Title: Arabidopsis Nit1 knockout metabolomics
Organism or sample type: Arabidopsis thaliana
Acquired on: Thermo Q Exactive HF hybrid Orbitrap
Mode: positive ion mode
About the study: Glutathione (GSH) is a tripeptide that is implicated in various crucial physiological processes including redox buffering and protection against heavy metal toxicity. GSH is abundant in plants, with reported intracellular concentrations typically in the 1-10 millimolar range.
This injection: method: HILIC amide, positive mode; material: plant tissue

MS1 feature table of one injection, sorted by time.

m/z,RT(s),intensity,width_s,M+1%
214.101,612,7.1e5,3,-
136.922,612,6.8e5,3,-
214.913,612,1.0e6,2,-
125.994,613,5.9e5,8,-
102.034,614,5.5e6,2,-
77.039,615,6.2e5,11,-
125.992,616,1.1e6,5,-
406.416,616,6.9e5,2,-
173.930,616,5.8e5,4,-
280.994,616,7.0e5,7,-
102.128,616,7.9e5,70,-
214.101,616,6.8e5,6,-
184.003,617,9.1e5,14,-
142.977,617,8.0e5,60,-
88.953,619,2.1e6,6,-
131.129,619,6.2e5,12,-
74.097,621,2.0e6,2,-
146.159,622,1.3e6,5,-
111.039,622,1.1e6,2,-
214.101,623,8.8e5,15,-
77.039,623,7.1e5,6,-
74.097,624,2.0e6,4,-
79.018,625,9.0e5,6,-
118.086,627,2.8e6,11,-
184.074,627,8.7e5,59,-
90.526,627,1.0e6,6,-
214.101,627,8.6e5,10,-
163.133,628,2.6e6,28,-
88.076,629,5.0e6,2,-
232.120,630,1.5e6,147,-
214.078,630,9.9e5,110,-
77.039,630,7.7e5,27,-
141.001,630,2.3e6,151,-
88.076,632,5.4e6,3,-
118.087,632,2.9e6,3,-
112.112,632,2.3e6,3,-
74.097,632,2.1e6,5,-
74.097,634,2.0e6,2,-
88.076,635,5.2e6,6,-
146.159,635,7.7e5,16,-
74.097,636,2.0e6,2,-
84.045,636,1.3e6,4,-
118.086,636,3.0e6,6,-
61.040,636,1.2e6,28,-
214.101,640,8.7e5,38,-
217.089,640,7.7e5,175,-
88.076,642,5.1e6,4,-
143.997,642,1.9e6,13,-
112.112,643,1.5e6,4,-
84.045,643,1.5e6,4,-
72.081,643,1.3e6,30,-
79.021,643,7.2e5,35,-
84.045,645,1.7e6,2,-
167.013,646,5.4e6,8,-
118.086,646,3.3e6,5,-
74.097,646,2.0e6,3,-
118.065,646,1.6e6,6,-
61.040,646,1.4e6,7,-
112.112,646,1.4e6,4,-
123.055,646,6.4e5,38,-
129.139,651,3.2e6,11,-
118.086,651,3.4e6,7,-
61.040,651,1.3e6,6,-
163.133,652,2.4e6,19,-
74.097,652,2.0e6,2,-
88.076,655,5.5e6,3,-
74.097,655,2.0e6,5,-
84.045,656,1.6e6,20,-
61.040,657,1.4e6,2,-
163.133,660,2.4e6,10,-
130.050,660,2.0e6,4,-
61.040,661,1.6e6,7,-
88.076,663,5.6e6,8,-
118.086,663,3.5e6,12,-
129.139,663,1.7e6,7,-
116.071,663,5.7e5,10,-
118.086,666,3.4e6,2,-
123.055,666,5.9e5,23,-
84.960,667,1.7e6,2,-
79.021,667,7.5e5,29,-
74.097,668,2.1e6,6,-
61.040,668,1.6e6,10,-
77.039,670,7.3e5,38,-
102.055,672,1.1e6,10,-
72.081,673,7.8e5,5,-
123.055,673,5.9e5,2,-
118.086,674,3.8e6,9,7
130.050,674,2.6e6,16,-
129.139,674,1.2e6,6,-
102.055,674,9.4e5,2,-
163.133,675,2.4e6,15,-
74.060,676,6.4e5,128,-
116.071,676,6.2e5,54,-
84.960,677,1.3e6,3,-
118.086,679,3.6e6,6,-
84.960,679,9.4e5,4,-
61.040,680,1.6e6,9,-
72.081,680,7.5e5,34,-
79.021,681,7.2e5,7,-
102.055,683,1.0e6,10,7
118.086,684,3.5e6,2,-
118.065,684,1.6e6,5,-
202.126,684,1.4e6,127,-
129.139,684,1.1e6,10,-
148.059,684,8.8e5,169,-
74.097,684,2.2e6,36,-
191.122,684,8.4e5,52,-
61.040,685,1.8e6,7,-
84.960,685,1.2e6,6,-
118.086,688,3.9e6,6,-
84.045,688,1.7e6,6,-
118.065,688,1.6e6,4,-
102.055,688,1.2e6,6,-
129.139,688,1.0e6,13,-
79.021,688,7.6e5,6,-
61.040,690,1.8e6,4,-
167.013,690,1.2e6,20,-
132.048,690,9.7e5,80,7
130.050,691,3.0e6,14,-
84.960,691,9.5e5,3,-
118.086,691,3.5e6,1,-
118.065,691,1.6e6,9,-
118.086,693,3.5e6,4,-
102.055,694,9.1e5,2,-
61.040,694,2.0e6,3,-
84.960,695,9.7e5,5,-
259.148,696,1.4e6,80,-
77.039,696,6.9e5,10,-
214.080,697,8.3e5,21,-
61.040,697,2.1e6,2,1
84.045,697,2.0e6,5,-
102.055,697,1.2e6,4,-
132.048,697,9.5e5,4,-
84.960,698,8.8e5,2,-
84.045,699,1.7e6,6,-
160.079,699,1.0e6,153,-
79.021,699,7.7e5,11,-
141.959,699,6.9e5,73,-
130.050,699,2.8e6,8,-
102.055,700,1.1e6,6,-
132.048,700,9.6e5,24,-
163.133,701,2.6e6,79,-
61.040,703,2.0e6,5,-
125.986,703,1.5e6,3,-
203.223,704,5.2e6,41,-
118.086,704,3.6e6,9,-
182.985,704,6.3e5,80,-
118.086,706,3.5e6,2,-
118.065,706,1.6e6,14,-
84.045,706,1.5e6,27,-
147.067,706,1.2e6,161,-
102.055,706,1.0e6,6,-
79.021,706,7.2e5,14,-
123.055,706,5.7e5,15,-
144.982,706,1.0e6,105,-
125.986,708,1.3e6,28,-
118.086,710,3.0e6,6,-
236.074,711,8.1e5,178,-
77.039,711,7.1e5,34,-
233.112,711,6.8e5,138,-
74.097,711,1.7e6,3,-
72.081,712,7.3e5,3,-
214.080,714,9.5e5,12,-
74.097,714,2.0e6,4,-
118.065,715,1.7e6,8,-
118.086,717,3.4e6,5,-
61.040,717,2.3e6,8,-
118.086,719,3.1e6,4,-
61.040,720,2.0e6,13,-
74.097,721,1.9e6,3,-
61.040,721,1.7e6,1,-
146.165,724,5.4e6,11,-
118.065,724,1.6e6,9,-
118.086,726,2.8e6,2,-
132.048,726,6.4e5,6,-
118.086,730,3.0e6,4,-
102.055,730,8.2e5,10,-
118.086,733,3.1e6,5,-
118.065,733,1.7e6,8,-
74.097,733,1.9e6,2,-
84.045,733,1.3e6,11,-
79.021,733,7.2e5,4,-
61.040,735,2.0e6,8,-
118.086,736,3.2e6,3,-
118.065,736,1.8e6,7,-
118.086,740,3.0e6,9,-
107.967,742,6.7e5,7,-
118.065,742,1.8e6,8,-
61.040,743,1.6e6,3,-
84.045,743,1.2e6,7,-
61.040,744,1.9e6,7,-
214.080,744,8.6e5,20,-
77.039,744,7.7e5,17,-
84.045,747,1.0e6,1,-
61.040,748,1.7e6,3,-
102.055,748,6.9e5,9,-
79.021,748,5.8e5,6,-
214.102,750,7.5e5,47,-
118.086,751,3.0e6,6,-
214.080,752,6.3e5,5,-
